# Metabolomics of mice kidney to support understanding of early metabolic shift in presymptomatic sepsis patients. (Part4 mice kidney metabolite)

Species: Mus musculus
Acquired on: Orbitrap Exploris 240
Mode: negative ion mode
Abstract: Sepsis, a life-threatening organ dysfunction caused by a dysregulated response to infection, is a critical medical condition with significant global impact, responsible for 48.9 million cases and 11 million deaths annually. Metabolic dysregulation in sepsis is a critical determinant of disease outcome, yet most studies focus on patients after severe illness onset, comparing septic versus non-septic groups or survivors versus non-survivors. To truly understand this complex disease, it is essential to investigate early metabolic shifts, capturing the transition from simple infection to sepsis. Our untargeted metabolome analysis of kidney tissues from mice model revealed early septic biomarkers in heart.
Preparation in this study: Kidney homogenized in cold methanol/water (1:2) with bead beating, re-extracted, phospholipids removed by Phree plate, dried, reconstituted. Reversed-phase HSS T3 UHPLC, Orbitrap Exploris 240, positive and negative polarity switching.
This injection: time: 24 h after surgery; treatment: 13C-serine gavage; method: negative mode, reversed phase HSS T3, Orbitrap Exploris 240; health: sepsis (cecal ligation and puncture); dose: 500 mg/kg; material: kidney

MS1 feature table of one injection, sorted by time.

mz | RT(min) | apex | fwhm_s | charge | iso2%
253.970 | 1.84 | 8.8e4 | 3 | - | -
89.941 | 1.84 | 8.8e4 | 3 | - | -
345.045 | 1.84 | 8.6e4 | 3 | - | -
258.999 | 1.84 | 8.6e4 | 4 | - | -
208.972 | 1.84 | 8.5e4 | 3 | - | -
349.058 | 1.84 | 7.8e4 | 3 | - | -
335.076 | 1.84 | 7.7e4 | 3 | - | -
529.084 | 1.84 | 7.7e4 | 3 | - | -
243.942 | 1.84 | 7.4e4 | 3 | - | -
215.009 | 1.84 | 7.0e4 | 3 | - | -
566.074 | 1.84 | 6.7e4 | 3 | - | -
286.083 | 1.84 | 6.6e4 | 3 | - | -
205.968 | 1.84 | 6.5e4 | 3 | - | -
87.925 | 1.84 | 6.5e4 | 5 | - | -
284.992 | 1.84 | 5.9e4 | 3 | - | -
229.937 | 1.84 | 5.9e4 | 10 | - | -
349.867 | 1.84 | 5.8e4 | 15 | - | -
234.007 | 1.84 | 5.8e4 | 3 | - | -
319.960 | 1.84 | 5.8e4 | 3 | - | -
303.114 | 1.84 | 5.7e4 | 3 | - | -
143.952 | 1.84 | 5.7e4 | 5 | - | -
175.942 | 1.84 | 5.7e4 | 10 | - | -
417.938 | 1.84 | 5.6e4 | 3 | - | -
185.947 | 1.84 | 5.5e4 | 6 | - | -
157.931 | 1.84 | 5.2e4 | 7 | - | -
280.046 | 1.84 | 5.2e4 | 3 | - | -
479.006 | 1.84 | 5.1e4 | 3 | - | -
215.996 | 1.84 | 5.1e4 | 3 | - | -
268.015 | 1.84 | 5.1e4 | 3 | - | -
725.012 | 1.84 | 4.9e4 | 3 | - | -
356.065 | 1.84 | 4.8e4 | 3 | - | -
603.085 | 1.84 | 4.8e4 | 3 | - | -
116.072 | 1.84 | 4.5e4 | 3 | - | -
218.013 | 1.84 | 4.5e4 | 3 | - | -
495.001 | 1.84 | 4.4e4 | 3 | - | -
229.982 | 1.84 | 4.3e4 | 3 | - | -
458.011 | 1.84 | 4.3e4 | 3 | - | -
310.977 | 1.84 | 4.2e4 | 3 | - | -
250.965 | 1.85 | 2.7e5 | 5 | - | -
276.139 | 1.85 | 1.6e5 | 3 | - | -
143.935 | 1.85 | 1.2e5 | 24 | - | -
318.953 | 1.85 | 1.0e5 | 5 | - | -
436.032 | 1.85 | 8.9e4 | 3 | - | -
307.000 | 1.85 | 8.3e4 | 5 | - | -
252.962 | 1.85 | 7.8e4 | 5 | - | -
277.984 | 1.85 | 4.2e4 | 5 | - | -
328.982 | 1.86 | 2.5e5 | 5 | - | -
240.937 | 1.86 | 2.5e5 | 5 | - | -
242.934 | 1.86 | 1.8e5 | 5 | - | -
278.910 | 1.86 | 1.1e5 | 5 | - | -
582.866 | 1.86 | 1.0e5 | 5 | 1 | -
374.987 | 1.86 | 9.4e4 | 5 | - | -
213.918 | 1.86 | 9.2e4 | 5 | - | -
276.913 | 1.86 | 8.6e4 | 6 | - | -
158.908 | 1.86 | 8.4e4 | 9 | - | -
273.972 | 1.86 | 7.4e4 | 5 | - | -
299.919 | 1.86 | 7.3e4 | 11 | - | -
203.889 | 1.86 | 5.5e4 | 6 | - | -
122.894 | 1.86 | 4.5e4 | 27 | - | -
320.950 | 1.86 | 4.4e4 | 3 | - | -
348.859 | 1.87 | 2.0e5 | 33 | - | -
356.098 | 1.88 | 2.1e5 | 4 | - | -
323.029 | 1.88 | 6.9e4 | 2 | - | -
327.969 | 1.91 | 2.9e5 | 3 | - | -
329.966 | 1.91 | 1.6e5 | 3 | - | -
337.997 | 1.91 | 1.2e5 | 3 | 1 | 31
348.026 | 1.91 | 9.0e4 | 3 | - | -
465.787 | 1.91 | 8.8e4 | 13 | - | -
248.904 | 1.91 | 7.9e4 | 13 | - | -
303.913 | 1.91 | 7.8e4 | 12 | - | -
173.093 | 1.91 | 7.2e4 | 3 | - | -
226.900 | 1.91 | 6.4e4 | 12 | - | -
221.947 | 1.91 | 4.9e4 | 14 | - | -
272.173 | 1.92 | 2.7e5 | 3 | - | -
511.792 | 1.92 | 8.9e4 | 13 | 1 | -
102.934 | 1.92 | 5.8e4 | 9 | - | -
272.958 | 1.93 | 2.1e5 | 3 | 1 | 8
258.978 | 1.93 | 2.0e5 | 3 | - | -
304.869 | 1.93 | 1.9e5 | 33 | 1 | -
304.984 | 1.93 | 1.7e5 | 3 | - | -
128.035 | 1.93 | 1.6e5 | 3 | - | -
305.992 | 1.93 | 1.4e5 | 3 | - | -
126.881 | 1.93 | 1.3e5 | 14 | - | -
463.923 | 1.93 | 1.2e5 | 2 | - | -
284.926 | 1.93 | 1.2e5 | 3 | - | -
239.903 | 1.93 | 1.1e5 | 13 | - | -
170.833 | 1.93 | 1.0e5 | 13 | - | -
274.859 | 1.93 | 8.8e4 | 34 | 1 | -
262.929 | 1.93 | 7.6e4 | 3 | - | -
256.955 | 1.93 | 7.5e4 | 12 | - | -
168.836 | 1.93 | 6.5e4 | 13 | - | -
228.968 | 1.93 | 6.4e4 | 3 | - | -
185.845 | 1.93 | 6.0e4 | 7 | - | -
314.000 | 1.93 | 5.6e4 | 3 | - | -
172.830 | 1.93 | 5.5e4 | 14 | - | -
295.963 | 1.93 | 5.4e4 | 3 | - | -
285.935 | 1.93 | 5.0e4 | 2 | - | -
197.808 | 1.94 | 2.3e5 | 14 | - | -
134.988 | 1.94 | 9.7e4 | 14 | - | -
320.903 | 1.94 | 8.3e4 | 3 | - | -
178.018 | 1.94 | 7.6e4 | 3 | - | -
322.900 | 1.94 | 7.6e4 | 3 | - | -
286.923 | 1.94 | 7.5e4 | 3 | - | -
252.900 | 1.94 | 7.0e4 | 3 | - | -
372.971 | 1.94 | 6.6e4 | 3 | - | -
626.856 | 1.94 | 5.0e4 | 3 | - | -
229.874 | 1.95 | 1.7e5 | 13 | - | -
333.121 | 1.95 | 1.4e5 | 3 | - | -
157.872 | 1.95 | 1.1e5 | 13 | - | -
231.871 | 1.95 | 7.1e4 | 12 | - | -
238.858 | 1.95 | 5.8e4 | 7 | - | -
257.914 | 1.95 | 5.3e4 | 14 | - | -
171.077 | 1.95 | 4.8e4 | 5 | - | -
219.845 | 1.97 | 2.7e5 | 13 | - | -
221.842 | 1.97 | 1.6e5 | 13 | - | -
244.167 | 1.97 | 9.1e4 | 3 | - | -
265.851 | 1.97 | 5.6e4 | 12 | - | -
257.819 | 1.98 | 1.5e5 | 13 | - | -
255.822 | 1.98 | 1.4e5 | 12 | - | -
261.109 | 1.98 | 6.6e4 | 3 | - | -
275.919 | 1.98 | 6.1e4 | 12 | - | -
355.910 | 1.98 | 5.2e4 | 4 | - | -
353.913 | 1.98 | 4.8e4 | 4 | - | -
259.816 | 1.98 | 4.8e4 | 12 | - | -
163.897 | 1.98 | 4.3e4 | 7 | - | -
129.936 | 2.02 | 2.6e5 | 14 | - | -
195.811 | 2.02 | 1.8e5 | 14 | - | -
219.863 | 2.02 | 1.6e5 | 12 | - | -
144.923 | 2.02 | 1.3e5 | 8 | - | -
238.875 | 2.02 | 1.2e5 | 12 | - | -
293.885 | 2.02 | 1.1e5 | 12 | - | -
148.879 | 2.02 | 1.0e5 | 14 | - | -
119.908 | 2.02 | 9.5e4 | 7 | - | -
213.873 | 2.02 | 8.9e4 | 12 | - | -
85.947 | 2.02 | 8.7e4 | 10 | - | -
283.856 | 2.02 | 7.8e4 | 12 | - | -
230.843 | 2.02 | 6.6e4 | 12 | - | -
141.913 | 2.02 | 6.0e4 | 27 | - | -
252.916 | 2.02 | 4.7e4 | 12 | - | -
169.907 | 2.02 | 4.7e4 | 12 | - | -
157.863 | 2.02 | 4.6e4 | 13 | - | -
179.842 | 2.02 | 4.1e4 | 14 | - | -
161.850 | 2.03 | 3.1e5 | 8 | - | -
163.847 | 2.03 | 2.8e5 | 12 | - | -
209.834 | 2.03 | 2.4e5 | 12 | - | -
187.874 | 2.03 | 1.9e5 | 12 | - | -
129.867 | 2.03 | 1.5e5 | 13 | - | -
199.899 | 2.03 | 1.4e5 | 13 | - | -
199.805 | 2.03 | 1.2e5 | 12 | - | -
189.871 | 2.03 | 1.2e5 | 12 | - | -
153.913 | 2.03 | 1.1e5 | 13 | - | -
228.846 | 2.03 | 1.1e5 | 8 | - | -
173.926 | 2.03 | 1.0e5 | 7 | - | -
165.844 | 2.03 | 1.0e5 | 8 | - | -
223.902 | 2.03 | 1.0e5 | 12 | - | -
123.878 | 2.03 | 9.2e4 | 13 | - | -
265.890 | 2.03 | 8.6e4 | 12 | - | -
143.884 | 2.03 | 8.3e4 | 8 | - | -
285.853 | 2.03 | 5.5e4 | 8 | - | -
210.879 | 2.03 | 5.5e4 | 12 | - | -
145.881 | 2.03 | 5.4e4 | 8 | - | -
240.872 | 2.03 | 4.6e4 | 8 | - | -
177.845 | 2.03 | 4.5e4 | 11 | - | -
242.887 | 2.03 | 4.1e4 | 12 | - | -
656.715 | 2.04 | 4.3e4 | 12 | - | -
115.921 | 2.07 | 5.0e4 | 2 | - | -
101.934 | 2.07 | 4.9e4 | 10 | - | -
241.974 | 2.08 | 1.9e5 | 4 | 1 | -
99.926 | 2.08 | 1.7e5 | 5 | - | -
127.957 | 2.08 | 6.5e4 | 4 | - | -
346.880 | 2.09 | 2.2e5 | 6 | 1 | -
144.959 | 2.09 | 1.3e5 | 5 | - | -
392.885 | 2.09 | 1.1e5 | 5 | - | -
377.898 | 2.09 | 8.2e4 | 6 | 1 | 45
410.887 | 2.09 | 7.5e4 | 4 | - | -
102.934 | 2.09 | 6.8e4 | 11 | - | -
322.871 | 2.09 | 4.1e4 | 4 | - | -
188.921 | 2.09 | 4.1e4 | 5 | - | -
155.952 | 2.10 | 3.0e5 | 4 | - | -
229.952 | 2.10 | 2.4e5 | 4 | - | -
187.978 | 2.10 | 2.4e5 | 4 | 1 | -
232.975 | 2.10 | 2.4e5 | 4 | - | -
268.978 | 2.10 | 2.1e5 | 4 | 1 | 8
313.004 | 2.10 | 1.9e5 | 3 | 1 | -
199.978 | 2.10 | 1.9e5 | 4 | - | -
188.949 | 2.10 | 1.9e5 | 5 | - | -
183.947 | 2.10 | 1.8e5 | 4 | - | -
229.972 | 2.10 | 1.8e5 | 4 | - | -
420.916 | 2.10 | 1.4e5 | 4 | 1 | -
203.014 | 2.10 | 1.3e5 | 4 | - | -
464.942 | 2.10 | 1.1e5 | 4 | 1 | -
332.900 | 2.10 | 1.1e5 | 4 | - | -
185.962 | 2.10 | 1.0e5 | 4 | - | -
227.973 | 2.10 | 9.7e4 | 3 | - | -
87.009 | 2.10 | 8.4e4 | 5 | - | -
376.926 | 2.10 | 7.9e4 | 3 | - | -
115.021 | 2.10 | 7.8e4 | 6 | - | -
221.012 | 2.10 | 7.5e4 | 4 | - | -
375.918 | 2.10 | 7.3e4 | 4 | - | -
234.976 | 2.10 | 7.3e4 | 4 | - | -
